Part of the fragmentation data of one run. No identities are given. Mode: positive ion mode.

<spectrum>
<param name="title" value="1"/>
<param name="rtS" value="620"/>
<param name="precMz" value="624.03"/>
<peak_mz>622.03 540.01 477.99 558.02 393.97 415.97 455.99</peak_mz>
<i>1.00 0.16 0.06 0.05 0.05 0.03 0.03</i>
</spectrum>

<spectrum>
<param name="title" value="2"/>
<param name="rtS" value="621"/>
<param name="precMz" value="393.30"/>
<peak_mz>393.21 349.20 253.37 151.04 49.14 372.07 149.03 393.30 162.98 317.18 182.97 307.14 378.17 234.90 199.11 111.10 332.91 156.04 165.00 235.07 145.54 202.34 211.13 348.37 160.08 153.00 158.96 207.05</peak_mz>
<i>1.00 0.18 0.14 0.14 0.13 0.12 0.12 0.11 0.11 0.10 0.10 0.10 0.10 0.09 0.09 0.09 0.09 0.09 0.09 0.09 0.09 0.09 0.08 0.08 0.08 0.08 0.08 0.08</i>
</spectrum>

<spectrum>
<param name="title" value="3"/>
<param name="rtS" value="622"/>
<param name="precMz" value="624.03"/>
<peak_mz>622.03 540.01 558.01 393.97 477.99 455.99 415.97</peak_mz>
<i>1.00 0.14 0.06 0.06 0.04 0.03 0.03</i>
</spectrum>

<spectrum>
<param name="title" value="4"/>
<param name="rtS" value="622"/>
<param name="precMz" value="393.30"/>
<peak_mz>393.21 392.93 349.21 197.99 266.86 355.15 337.20 48.56 156.87 209.98 376.32 393.31 293.02 309.16 149.02 391.14 228.16 175.03 235.24 119.01 239.12 97.09 217.07 276.54 337.09 195.08 261.18 165.09</peak_mz>
<i>1.00 0.17 0.16 0.15 0.15 0.15 0.13 0.12 0.12 0.12 0.12 0.12 0.12 0.12 0.11 0.11 0.11 0.11 0.11 0.11 0.11 0.10 0.10 0.10 0.10 0.10 0.10 0.10</i>
</spectrum>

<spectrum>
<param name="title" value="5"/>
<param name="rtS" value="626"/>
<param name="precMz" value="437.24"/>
<peak_mz>437.24 263.20 301.18 166.15 192.90 166.85 384.20 347.27 437.19 226.11 249.13 126.81 158.08 275.08 287.16 91.05 237.13 223.17 353.01 367.50 394.17 163.00 167.03 175.91 212.08 107.05 262.54 66.10</peak_mz>
<i>1.00 0.12 0.11 0.10 0.09 0.09 0.09 0.08 0.08 0.08 0.08 0.07 0.07 0.07 0.07 0.07 0.07 0.07 0.07 0.07 0.07 0.07 0.07 0.07 0.07 0.07 0.07 0.06</i>
</spectrum>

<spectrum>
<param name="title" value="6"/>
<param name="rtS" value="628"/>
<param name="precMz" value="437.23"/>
<peak_mz>437.24 172.10 437.18 437.29 131.93 148.93 318.86 437.32 318.17 238.48 268.11 320.00 275.26 184.89 306.12 317.20 236.14 267.24 287.08 290.09 148.47 199.02 215.25 270.10 360.32 300.97 121.10 146.98</peak_mz>
<i>1.00 0.14 0.12 0.12 0.10 0.09 0.09 0.09 0.08 0.08 0.08 0.08 0.08 0.08 0.08 0.08 0.07 0.07 0.07 0.07 0.07 0.07 0.07 0.07 0.07 0.07 0.07 0.07</i>
</spectrum>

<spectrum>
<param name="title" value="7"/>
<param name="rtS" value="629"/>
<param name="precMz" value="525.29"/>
<peak_mz>525.29 522.59 523.60 260.30 298.80 216.00 321.21 483.16 519.36 208.89 155.04 112.82 173.08 309.27 301.19 429.34 248.48 129.05 184.89 329.99 273.10 109.10 172.10 172.91 167.14 196.20 200.13 207.02</peak_mz>
<i>1.00 0.11 0.11 0.09 0.08 0.08 0.08 0.08 0.08 0.08 0.08 0.08 0.08 0.08 0.08 0.08 0.08 0.07 0.07 0.07 0.07 0.07 0.07 0.07 0.07 0.07 0.07 0.07</i>
</spectrum>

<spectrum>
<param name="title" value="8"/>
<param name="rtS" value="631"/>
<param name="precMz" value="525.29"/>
<peak_mz>525.29 522.60 523.60 317.67 329.21 227.16 301.14 184.89 339.20 430.84 523.50 525.54 167.10 429.28 109.06 318.25 440.13 257.23 165.17 296.70 371.23 493.83 185.01 297.81 305.20 367.20 434.24 172.10</peak_mz>
<i>1.00 0.20 0.10 0.07 0.07 0.07 0.06 0.06 0.06 0.06 0.06 0.06 0.06 0.05 0.05 0.05 0.05 0.05 0.05 0.05 0.05 0.05 0.05 0.05 0.05 0.05 0.05 0.05</i>
</spectrum>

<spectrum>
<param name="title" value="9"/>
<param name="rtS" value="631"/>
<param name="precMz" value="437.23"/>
<peak_mz>437.24 184.89 294.18 133.13 167.99 437.19 164.92 187.17 196.12 377.31 407.29 126.98 423.33 243.14 200.16 332.17 421.35 351.16 130.08 186.11 133.10 168.96 205.05 56.85 156.99 231.13 293.18 81.43</peak_mz>
<i>1.00 0.16 0.15 0.12 0.12 0.12 0.12 0.12 0.11 0.11 0.11 0.10 0.10 0.10 0.10 0.10 0.10 0.10 0.09 0.09 0.09 0.09 0.09 0.09 0.09 0.09 0.09 0.09</i>
</spectrum>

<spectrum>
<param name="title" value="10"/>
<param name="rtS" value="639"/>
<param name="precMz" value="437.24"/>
<peak_mz>437.24 187.03 437.32 437.29 187.12 273.11 323.27 135.89 270.32 199.02 355.19 263.28 275.08 278.13 121.10 266.00 331.30 156.94 182.05 331.26 435.17 179.01 434.33 316.30 280.11 219.20 237.08 278.18</peak_mz>
<i>1.00 0.09 0.08 0.08 0.07 0.07 0.07 0.07 0.07 0.06 0.06 0.06 0.06 0.06 0.06 0.06 0.06 0.06 0.06 0.06 0.06 0.06 0.06 0.05 0.05 0.05 0.05 0.05</i>
</spectrum>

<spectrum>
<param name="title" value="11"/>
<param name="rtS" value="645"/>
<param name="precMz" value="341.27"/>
<peak_mz>341.27 133.66 48.98 130.39 143.15 141.95 251.23 176.07 109.10 201.02 111.08 223.12 163.15 174.05 198.13 181.12 119.03 199.19 224.21 183.01 122.06 195.08 128.11 151.14 162.90 213.86 249.02 304.25</peak_mz>
<i>1.00 0.12 0.12 0.11 0.11 0.11 0.11 0.11 0.10 0.10 0.10 0.09 0.09 0.09 0.09 0.09 0.09 0.09 0.09 0.08 0.08 0.08 0.08 0.08 0.08 0.08 0.08 0.08</i>
</spectrum>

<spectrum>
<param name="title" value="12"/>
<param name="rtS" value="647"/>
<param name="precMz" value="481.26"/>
<peak_mz>481.26 365.22 343.26 375.81 50.96 205.20 463.24 479.46 311.21 433.29 481.35 310.81 273.16 304.14 141.95 172.10 184.89 436.29 203.06 177.13 163.02 311.26 421.36 151.12 159.09 182.04 343.12 433.43</peak_mz>
<i>1.00 0.10 0.10 0.09 0.09 0.09 0.09 0.09 0.09 0.08 0.08 0.08 0.08 0.08 0.08 0.08 0.08 0.08 0.08 0.07 0.07 0.07 0.07 0.07 0.07 0.07 0.07 0.07</i>
</spectrum>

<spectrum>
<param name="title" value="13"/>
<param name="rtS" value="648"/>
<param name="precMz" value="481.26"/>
<peak_mz>481.26 481.55 95.10 373.24 433.34 347.51 174.93 388.06 340.16 479.33 252.15 479.03 143.13 121.10 136.12 318.83 158.08 479.23 75.21 172.10 423.20 277.21 416.42 298.54 253.07 336.17 445.50 149.16</peak_mz>
<i>1.00 0.11 0.10 0.08 0.08 0.08 0.08 0.07 0.07 0.07 0.07 0.07 0.07 0.07 0.07 0.07 0.07 0.07 0.06 0.06 0.06 0.06 0.06 0.06 0.06 0.06 0.06 0.06</i>
</spectrum>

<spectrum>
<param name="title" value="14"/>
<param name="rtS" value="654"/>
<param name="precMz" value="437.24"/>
<peak_mz>437.23 437.33 437.19 109.99 262.86 156.17 240.08 437.10 98.98 121.12 118.09 158.95 233.07 160.95 239.97 435.30 253.59 359.13 394.30 162.98 143.08 264.17 110.48 189.02 278.13 323.22 393.30 184.20</peak_mz>
<i>1.00 0.09 0.08 0.07 0.07 0.07 0.07 0.07 0.07 0.07 0.06 0.06 0.06 0.06 0.06 0.06 0.06 0.06 0.06 0.06 0.06 0.06 0.06 0.06 0.06 0.06 0.06 0.06</i>
</spectrum>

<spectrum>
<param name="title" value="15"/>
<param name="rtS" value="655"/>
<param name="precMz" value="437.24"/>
<peak_mz>437.23 121.99 111.09 151.15 183.18 228.05 141.04 199.05 260.10 152.16 158.96 123.12 431.27 101.07 118.67 168.14 247.18 184.89 376.37 435.23 185.37 359.25 364.76 359.22 177.00 222.07 165.10 170.95</peak_mz>
<i>1.00 0.09 0.08 0.08 0.08 0.08 0.07 0.07 0.07 0.07 0.07 0.07 0.07 0.06 0.06 0.06 0.06 0.06 0.06 0.06 0.06 0.06 0.06 0.06 0.05 0.05 0.05 0.05</i>
</spectrum>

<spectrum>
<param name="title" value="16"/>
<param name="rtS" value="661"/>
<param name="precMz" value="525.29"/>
<peak_mz>525.29 522.60 523.60 184.89 298.35 524.95 252.87 254.10 372.78 333.02 261.11 172.09 260.09 499.39 186.12 525.39 153.01 240.97 522.50 151.14 190.92 193.08 240.27 380.03 123.12 203.29 248.18 284.81</peak_mz>
<i>1.00 0.75 0.37 0.17 0.13 0.12 0.12 0.11 0.10 0.09 0.09 0.09 0.09 0.08 0.08 0.08 0.08 0.08 0.08 0.08 0.08 0.08 0.08 0.08 0.08 0.08 0.08 0.08</i>
</spectrum>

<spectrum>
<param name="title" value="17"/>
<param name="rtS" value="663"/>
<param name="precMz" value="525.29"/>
<peak_mz>525.29 522.60 523.60 184.89 525.43 51.95 250.25 378.24 162.28 219.14 400.31 470.81 123.13 522.29 162.91 459.80 525.13 133.99 299.36 476.95 186.11 138.55 233.97 410.36 414.73 520.77 298.35 320.86</peak_mz>
<i>1.00 0.59 0.42 0.15 0.13 0.10 0.09 0.08 0.08 0.08 0.07 0.07 0.07 0.07 0.07 0.07 0.07 0.07 0.06 0.06 0.06 0.06 0.06 0.06 0.06 0.06 0.06 0.06</i>
</spectrum>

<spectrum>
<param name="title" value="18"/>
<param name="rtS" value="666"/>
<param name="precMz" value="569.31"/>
<peak_mz>569.31 184.89 226.96 282.28 310.32 152.76 566.63 158.97 447.23 311.22 197.01 353.66 567.46 235.03 342.78 163.00 149.13 180.16 313.31 551.98 159.04 285.31 259.24 263.27 387.60 395.20 431.35 47.77</peak_mz>
<i>1.00 0.23 0.18 0.15 0.14 0.13 0.13 0.13 0.12 0.12 0.11 0.11 0.10 0.10 0.10 0.10 0.10 0.10 0.10 0.10 0.09 0.09 0.09 0.09 0.09 0.09 0.09 0.09</i>
</spectrum>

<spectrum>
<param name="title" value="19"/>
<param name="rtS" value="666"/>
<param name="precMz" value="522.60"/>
<peak_mz>522.59 184.89 172.10 158.96 252.88 270.32 311.30 519.39 317.20 95.73 140.00 279.86 481.40 298.35 522.50 157.10 271.15 301.19 367.25 495.83 215.02 284.82 190.91 242.84 253.89 349.28 459.27 475.14</peak_mz>
<i>1.00 0.20 0.20 0.17 0.16 0.13 0.12 0.10 0.10 0.10 0.09 0.09 0.09 0.08 0.08 0.08 0.08 0.08 0.08 0.08 0.08 0.08 0.08 0.08 0.08 0.08 0.08 0.08</i>
</spectrum>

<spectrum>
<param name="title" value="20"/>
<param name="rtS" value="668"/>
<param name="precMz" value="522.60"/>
<peak_mz>522.59 386.48 172.10 520.43 47.25 363.79 158.98 270.88 205.09 170.07 208.06 433.07 259.13 431.12 317.83 346.34 189.11 200.86 282.28 419.27 421.08 477.39 99.73 448.95 499.42 175.08 252.88 522.43</peak_mz>
<i>1.00 0.13 0.13 0.12 0.12 0.12 0.11 0.11 0.11 0.11 0.11 0.11 0.11 0.10 0.10 0.10 0.10 0.10 0.10 0.10 0.10 0.10 0.09 0.09 0.09 0.09 0.09 0.09</i>
</spectrum>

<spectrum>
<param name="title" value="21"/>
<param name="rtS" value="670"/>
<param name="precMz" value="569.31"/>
<peak_mz>569.31 184.89 569.57 226.95 311.31 566.63 455.35 569.06 284.29 118.35 283.29 95.43 569.38 83.58 329.21 567.63 189.17 245.10 282.45 371.24 204.10 461.39 472.38 569.52 193.01 307.12 321.21 328.34</peak_mz>
<i>1.00 0.15 0.14 0.13 0.11 0.11 0.10 0.10 0.09 0.09 0.09 0.09 0.09 0.08 0.08 0.08 0.08 0.08 0.08 0.08 0.07 0.07 0.07 0.07 0.07 0.07 0.07 0.07</i>
</spectrum>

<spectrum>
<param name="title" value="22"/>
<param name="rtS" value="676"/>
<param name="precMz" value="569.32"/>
<peak_mz>569.31 567.30 312.76 184.89 424.75 158.97 380.12 100.05 221.22 282.28 312.30 566.59 283.28 310.31 374.24 121.10 195.99 256.22 394.10 282.32 312.33 569.63 226.95 262.86 431.09 439.30 567.59 567.65</peak_mz>
<i>1.00 0.17 0.12 0.11 0.10 0.10 0.10 0.09 0.09 0.09 0.09 0.09 0.09 0.09 0.09 0.08 0.08 0.08 0.08 0.08 0.08 0.08 0.08 0.08 0.08 0.07 0.07 0.07</i>
</spectrum>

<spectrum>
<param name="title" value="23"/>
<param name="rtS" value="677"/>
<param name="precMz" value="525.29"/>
<peak_mz>525.29 522.59 523.61 279.04 105.00 158.08 185.11 162.99 525.37 306.25 523.28 260.12 107.09 120.99 521.00 150.67 131.00 262.14 170.92 184.89 281.92 481.39 210.99 235.13 269.82 298.36 492.98 214.05</peak_mz>
<i>1.00 0.17 0.09 0.08 0.07 0.06 0.06 0.06 0.06 0.06 0.06 0.06 0.06 0.06 0.06 0.05 0.05 0.05 0.05 0.05 0.05 0.05 0.05 0.05 0.05 0.05 0.05 0.05</i>
</spectrum>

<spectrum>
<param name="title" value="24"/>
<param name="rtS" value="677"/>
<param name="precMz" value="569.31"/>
<peak_mz>569.31 184.89 310.32 567.30 309.07 185.89 299.09 217.07 294.87 365.99 400.87 122.25 130.09 109.10 124.11 158.96 270.88 282.28 289.22 355.07 506.45 98.52 281.29 458.21 173.03 448.81 503.49 551.12</peak_mz>
<i>1.00 0.18 0.15 0.14 0.14 0.13 0.12 0.12 0.12 0.12 0.12 0.11 0.11 0.11 0.11 0.11 0.11 0.11 0.11 0.11 0.11 0.10 0.10 0.10 0.10 0.10 0.10 0.10</i>
</spectrum>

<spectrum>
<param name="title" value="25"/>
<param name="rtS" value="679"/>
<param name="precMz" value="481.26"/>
<peak_mz>481.26 479.25 157.01 324.87 172.09 199.13 145.06 298.91 261.89 323.83 369.99 170.01 195.07 409.13 465.38 160.01 277.14 372.82 147.08 287.12 59.81 132.98 465.14 205.05 433.26 275.16 355.44 481.37</peak_mz>
<i>1.00 0.10 0.10 0.09 0.09 0.09 0.09 0.09 0.08 0.08 0.08 0.08 0.08 0.08 0.08 0.08 0.07 0.07 0.07 0.07 0.07 0.07 0.07 0.07 0.06 0.06 0.06 0.06</i>
</spectrum>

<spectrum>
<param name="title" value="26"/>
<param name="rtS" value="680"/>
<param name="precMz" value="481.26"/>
<peak_mz>481.26 479.25 158.08 360.87 170.92 206.09 139.11 313.22 479.71 365.27 334.81 382.77 132.99 230.99 206.03 93.06 91.06 437.37 359.07 254.11 315.85 147.01 172.10 186.11 365.32 479.35 86.96 208.87</peak_mz>
<i>1.00 0.12 0.08 0.08 0.08 0.08 0.07 0.07 0.07 0.07 0.07 0.07 0.07 0.07 0.07 0.06 0.06 0.06 0.06 0.06 0.06 0.06 0.06 0.06 0.06 0.06 0.06 0.06</i>
</spectrum>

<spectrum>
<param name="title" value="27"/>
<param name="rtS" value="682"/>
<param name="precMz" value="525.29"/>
<peak_mz>525.29 522.59 523.27 467.73 523.59 161.08 110.55 396.16 443.81 158.08 416.28 523.73 331.90 83.38 240.90 229.06 338.81 196.07 417.17 373.83 170.96 380.86 421.81 101.00 469.30 253.12 249.11 519.73</peak_mz>
<i>1.00 0.11 0.10 0.09 0.09 0.09 0.08 0.08 0.08 0.08 0.08 0.08 0.07 0.07 0.07 0.07 0.07 0.07 0.07 0.07 0.07 0.07 0.07 0.07 0.07 0.06 0.06 0.06</i>
</spectrum>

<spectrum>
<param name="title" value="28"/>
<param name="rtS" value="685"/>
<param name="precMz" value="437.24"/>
<peak_mz>437.24 154.95 149.10 152.96 184.89 100.05 140.96 174.92 385.78 51.91 151.11 247.98 174.02 195.32 247.11 173.00 247.09 288.90 422.33 143.02 98.80 130.08 144.09 170.09 203.95 207.03 254.88 377.07</peak_mz>
<i>1.00 0.15 0.12 0.10 0.10 0.10 0.10 0.10 0.09 0.09 0.09 0.08 0.08 0.08 0.08 0.08 0.08 0.08 0.08 0.08 0.08 0.08 0.08 0.08 0.08 0.08 0.07 0.07</i>
</spectrum>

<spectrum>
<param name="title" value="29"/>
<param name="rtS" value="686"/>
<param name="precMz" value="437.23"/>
<peak_mz>437.24 234.80 243.01 435.52 242.87 286.83 329.90 373.20 155.92 173.14 154.00 105.00 100.30 141.27 217.58 287.15 195.07 420.19 121.10 186.88 187.03 155.98 229.96 249.04 255.07 149.14 184.89 407.28</peak_mz>
<i>1.00 0.10 0.10 0.09 0.09 0.09 0.09 0.09 0.09 0.09 0.08 0.08 0.08 0.08 0.08 0.08 0.08 0.08 0.08 0.08 0.08 0.07 0.07 0.07 0.07 0.07 0.07 0.07</i>
</spectrum>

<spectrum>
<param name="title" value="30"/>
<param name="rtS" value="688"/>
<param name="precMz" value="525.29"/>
<peak_mz>525.29 522.59 523.62 280.31 328.04 112.60 446.08 277.79 242.80 184.91 157.10 107.98 523.28 483.10 525.53 160.92 371.82 523.36 370.11 370.85 184.89 412.89 185.01 397.43 256.05 256.85 270.28 274.07</peak_mz>
<i>1.00 0.20 0.08 0.07 0.06 0.06 0.06 0.06 0.06 0.06 0.06 0.05 0.05 0.05 0.05 0.05 0.05 0.05 0.05 0.05 0.05 0.05 0.05 0.05 0.05 0.05 0.05 0.05</i>
</spectrum>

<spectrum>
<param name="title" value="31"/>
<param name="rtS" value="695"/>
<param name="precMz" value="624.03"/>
<peak_mz>622.03 540.00 477.99 558.02 331.95 455.99 393.97 475.99</peak_mz>
<i>1.00 0.18 0.08 0.07 0.04 0.04 0.04 0.03</i>
</spectrum>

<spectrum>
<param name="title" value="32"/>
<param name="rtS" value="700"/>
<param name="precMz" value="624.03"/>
<peak_mz>622.03 540.00 477.99 393.97 558.02 415.98 476.00 331.95 624.03 413.98 455.99</peak_mz>
<i>1.00 0.14 0.07 0.06 0.05 0.05 0.04 0.04 0.04 0.03 0.03</i>
</spectrum>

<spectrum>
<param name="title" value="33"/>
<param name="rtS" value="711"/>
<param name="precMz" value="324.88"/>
<peak_mz>134.96 206.89 208.88 188.88 190.87 282.88 172.86 170.87 198.88 224.90 97.97 189.88 170.91 196.89 237.06 218.89 202.88 178.95 132.96 171.87 226.89 118.95 192.53 202.02 116.94 186.57 176.87 190.91</peak_mz>
<i>1.00 0.35 0.35 0.34 0.34 0.32 0.31 0.29 0.26 0.26 0.26 0.26 0.25 0.24 0.24 0.24 0.23 0.21 0.21 0.17 0.17 0.17 0.17 0.17 0.16 0.16 0.16 0.16</i>
</spectrum>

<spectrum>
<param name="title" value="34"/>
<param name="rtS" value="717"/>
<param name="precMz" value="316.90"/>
<peak_mz>162.98 180.98 230.88 136.95 214.91 100.93 146.94 212.91 198.86 276.90 198.92 230.92 194.90 178.95 199.00 130.88 190.87 177.98 134.98 196.91 64.95 166.86 118.96 181.90 147.95 166.98 256.85 156.87</peak_mz>
<i>1.00 0.61 0.21 0.20 0.20 0.18 0.17 0.17 0.16 0.15 0.15 0.14 0.13 0.13 0.13 0.12 0.12 0.12 0.11 0.11 0.11 0.11 0.11 0.11 0.10 0.10 0.10 0.10</i>
</spectrum>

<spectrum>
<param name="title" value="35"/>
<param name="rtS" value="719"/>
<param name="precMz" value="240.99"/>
<peak_mz>162.97 180.99 164.97 181.99 199.00 48.94 178.44 196.86 172.95 163.01 182.00 139.99 148.99 136.94 159.12 190.41 80.44 139.95 172.10 196.07 50.52 116.97 156.98 162.56 180.91 128.06 176.95 115.98</peak_mz>
<i>1.00 0.52 0.27 0.17 0.14 0.11 0.09 0.09 0.09 0.08 0.08 0.08 0.08 0.08 0.08 0.08 0.07 0.07 0.07 0.07 0.07 0.07 0.07 0.07 0.07 0.07 0.07 0.07</i>
</spectrum>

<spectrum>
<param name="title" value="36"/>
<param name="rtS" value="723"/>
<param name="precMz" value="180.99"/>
<peak_mz>97.97 113.97 141.96 134.96 100.93 100.90 96.94 102.93 118.94 104.93 99.93 70.04 95.97 136.99 167.96 49.39 61.32 68.47 111.05 168.93 162.98 115.00 152.96 119.94 115.06 120.91 168.94 181.10</peak_mz>
<i>1.00 0.49 0.29 0.26 0.23 0.18 0.15 0.14 0.14 0.12 0.11 0.11 0.11 0.10 0.10 0.10 0.10 0.10 0.10 0.10 0.10 0.09 0.09 0.09 0.09 0.09 0.09 0.09</i>
</spectrum>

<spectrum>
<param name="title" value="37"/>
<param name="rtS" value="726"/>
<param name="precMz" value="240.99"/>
<peak_mz>162.97 180.98 134.98 198.99 152.99 116.97 134.96 163.98 136.98 97.97 210.14 147.95 172.10 173.96 185.95 98.15 54.45 163.02 166.97 150.95 172.51 111.05 160.07 181.09 200.99 118.98 181.99 71.33</peak_mz>
<i>1.00 0.67 0.15 0.12 0.07 0.06 0.06 0.06 0.06 0.06 0.06 0.05 0.05 0.05 0.04 0.04 0.04 0.04 0.04 0.04 0.04 0.04 0.04 0.04 0.04 0.04 0.04 0.04</i>
</spectrum>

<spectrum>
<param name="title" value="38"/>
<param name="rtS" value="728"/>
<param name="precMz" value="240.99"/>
<peak_mz>162.97 180.99 134.98 116.97 198.99 134.96 100.94 152.99 172.10 164.97 182.98 147.95 155.67 120.11 181.98 137.99 136.97 231.08 150.10 152.91 157.27 152.03 152.96 132.10 200.99 47.72 47.85 196.05</peak_mz>
<i>1.00 0.60 0.19 0.15 0.14 0.13 0.10 0.09 0.08 0.07 0.07 0.06 0.06 0.05 0.05 0.05 0.05 0.05 0.05 0.04 0.04 0.04 0.04 0.04 0.04 0.04 0.04 0.04</i>
</spectrum>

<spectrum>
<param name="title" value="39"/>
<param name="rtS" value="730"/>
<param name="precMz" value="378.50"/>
<peak_mz>162.97 186.93 242.87 256.89 180.99 301.14 142.95 134.96 241.97 282.42 297.19 178.95 243.13 338.49 164.97 226.99 165.01 160.34 224.97 351.84 151.01 232.90 260.09 300.53 169.98 212.86 220.86 224.94</peak_mz>
<i>1.00 0.21 0.21 0.19 0.18 0.18 0.18 0.17 0.17 0.16 0.15 0.14 0.14 0.13 0.13 0.13 0.12 0.12 0.12 0.12 0.12 0.12 0.12 0.12 0.12 0.12 0.12 0.12</i>
</spectrum>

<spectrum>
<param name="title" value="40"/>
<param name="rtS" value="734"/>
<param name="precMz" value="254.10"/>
<peak_mz>134.96 176.91 132.96 161.89 133.96 178.95 150.95 196.96 178.91 152.97 167.97 176.95 195.97 161.99 121.33 208.99 163.89 128.07 194.87 132.44 45.92 100.93 143.15 194.09 190.87 94.52 130.90 137.94</peak_mz>
<i>1.00 0.15 0.13 0.08 0.08 0.08 0.08 0.08 0.07 0.06 0.06 0.06 0.06 0.06 0.05 0.05 0.05 0.05 0.05 0.05 0.05 0.05 0.05 0.05 0.05 0.05 0.05 0.05</i>
</spectrum>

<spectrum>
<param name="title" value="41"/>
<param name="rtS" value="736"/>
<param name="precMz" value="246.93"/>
<peak_mz>168.92 153.89 186.93 171.91 155.89 170.92 188.93 90.90 125.00 134.96 172.90 169.91 141.55 151.90 98.56 152.94 124.76 141.00 152.90 167.09 93.06 121.05 66.43 180.99 195.85 162.97 75.21 121.64</peak_mz>
<i>1.00 0.82 0.58 0.43 0.39 0.26 0.23 0.17 0.17 0.16 0.15 0.15 0.14 0.14 0.14 0.14 0.13 0.13 0.13 0.13 0.12 0.12 0.12 0.12 0.12 0.12 0.11 0.11</i>
</spectrum>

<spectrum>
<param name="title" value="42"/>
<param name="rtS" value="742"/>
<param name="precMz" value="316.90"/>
<peak_mz>162.97 180.99 199.00 240.99 134.96 163.98 134.98 178.92 105.27 180.91 172.10</peak_mz>
<i>1.00 0.62 0.12 0.06 0.05 0.05 0.05 0.04 0.03 0.03 0.03</i>
</spectrum>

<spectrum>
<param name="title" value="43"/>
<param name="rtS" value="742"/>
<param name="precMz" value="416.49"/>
<peak_mz>152.95 170.96 137.92 150.95 180.98 311.95 186.96 355.20 397.97 178.95 144.95 197.10 93.85 272.06 191.11 134.96 135.93 97.97 257.91 160.94 240.89 271.98 155.94 175.04 267.96 136.95 158.57 115.09</peak_mz>
<i>1.00 0.81 0.39 0.34 0.22 0.22 0.21 0.18 0.18 0.17 0.17 0.17 0.17 0.17 0.16 0.16 0.16 0.16 0.16 0.15 0.15 0.15 0.15 0.15 0.15 0.15 0.15 0.14</i>
</spectrum>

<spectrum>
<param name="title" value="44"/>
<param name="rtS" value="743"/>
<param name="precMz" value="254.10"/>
<peak_mz>134.96 150.95 161.89 152.97 194.92 176.91 163.88 132.94 178.90 132.96 133.96 172.10 178.94 171.99 178.48 176.94 52.54 162.88 177.91 219.05 78.24 169.93 125.12 142.95 175.98 148.96 77.03 172.01</peak_mz>
<i>1.00 0.21 0.21 0.16 0.14 0.14 0.12 0.11 0.11 0.10 0.09 0.09 0.08 0.07 0.07 0.06 0.06 0.06 0.06 0.06 0.06 0.06 0.06 0.06 0.06 0.05 0.05 0.05</i>
</spectrum>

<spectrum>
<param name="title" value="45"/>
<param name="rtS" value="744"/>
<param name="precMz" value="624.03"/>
<peak_mz>622.03 540.01 558.02 477.99 393.97 475.99 455.99 415.97</peak_mz>
<i>1.00 0.12 0.06 0.05 0.04 0.04 0.03 0.03</i>
</spectrum>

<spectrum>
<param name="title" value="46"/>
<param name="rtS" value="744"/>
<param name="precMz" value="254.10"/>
<peak_mz>134.96 132.96 194.93 150.95 152.97 178.95 158.95 160.95 176.97 196.96 161.88 181.90 119.94 178.91 134.98 89.19 106.48 162.99 207.87 168.97 176.91 232.91 140.92 156.99 168.93 164.98 211.04 176.99</peak_mz>
<i>1.00 0.18 0.14 0.14 0.14 0.14 0.13 0.10 0.09 0.09 0.08 0.08 0.08 0.08 0.08 0.07 0.07 0.07 0.07 0.07 0.07 0.06 0.06 0.06 0.06 0.06 0.06 0.06</i>
</spectrum>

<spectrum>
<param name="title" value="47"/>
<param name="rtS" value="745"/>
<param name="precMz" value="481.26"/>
<peak_mz>481.26 168.55 359.24 295.90 307.12 228.37 136.08 260.86 306.88 380.18 481.36 293.04 334.92 219.02 341.23 345.17 481.05 173.10 281.20 375.88 300.91 375.95 141.11 157.11 285.87 228.94 246.93 153.92</peak_mz>
<i>1.00 0.14 0.14 0.13 0.12 0.12 0.11 0.11 0.11 0.11 0.11 0.10 0.10 0.10 0.10 0.10 0.10 0.10 0.10 0.10 0.09 0.09 0.09 0.09 0.09 0.09 0.09 0.09</i>
</spectrum>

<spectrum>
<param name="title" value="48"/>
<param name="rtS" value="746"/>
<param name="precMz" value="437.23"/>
<peak_mz>437.24 152.95 162.98 170.96 387.50 171.19 255.00 299.19 226.89 240.46 346.38 122.46 178.96 188.96 321.99 336.84 139.01 90.78 119.05 165.04 281.08 300.51 327.90 348.09 235.43 194.96 285.41 357.87</peak_mz>
<i>1.00 0.80 0.28 0.25 0.19 0.18 0.18 0.18 0.17 0.17 0.17 0.17 0.17 0.17 0.17 0.17 0.17 0.16 0.16 0.16 0.16 0.16 0.16 0.16 0.16 0.16 0.16 0.16</i>
</spectrum>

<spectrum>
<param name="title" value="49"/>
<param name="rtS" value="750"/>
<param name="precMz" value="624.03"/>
<peak_mz>622.03 540.00 477.99 558.02 393.97 455.99 624.03 475.99 413.98</peak_mz>
<i>1.00 0.16 0.08 0.06 0.04 0.04 0.04 0.04 0.03</i>
</spectrum>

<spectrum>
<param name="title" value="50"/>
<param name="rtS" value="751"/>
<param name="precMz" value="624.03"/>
<peak_mz>622.03 540.00 558.02 477.99 393.97 624.03 413.98 455.99 475.99</peak_mz>
<i>1.00 0.15 0.06 0.06 0.05 0.04 0.04 0.03 0.03</i>
</spectrum>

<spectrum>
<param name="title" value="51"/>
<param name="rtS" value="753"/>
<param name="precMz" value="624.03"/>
<peak_mz>622.03 540.01 477.99 558.01 393.97</peak_mz>
<i>1.00 0.15 0.06 0.05 0.03</i>
</spectrum>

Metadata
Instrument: maXis
Run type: blank
Data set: Cave Bacteria Metabolic Profiling
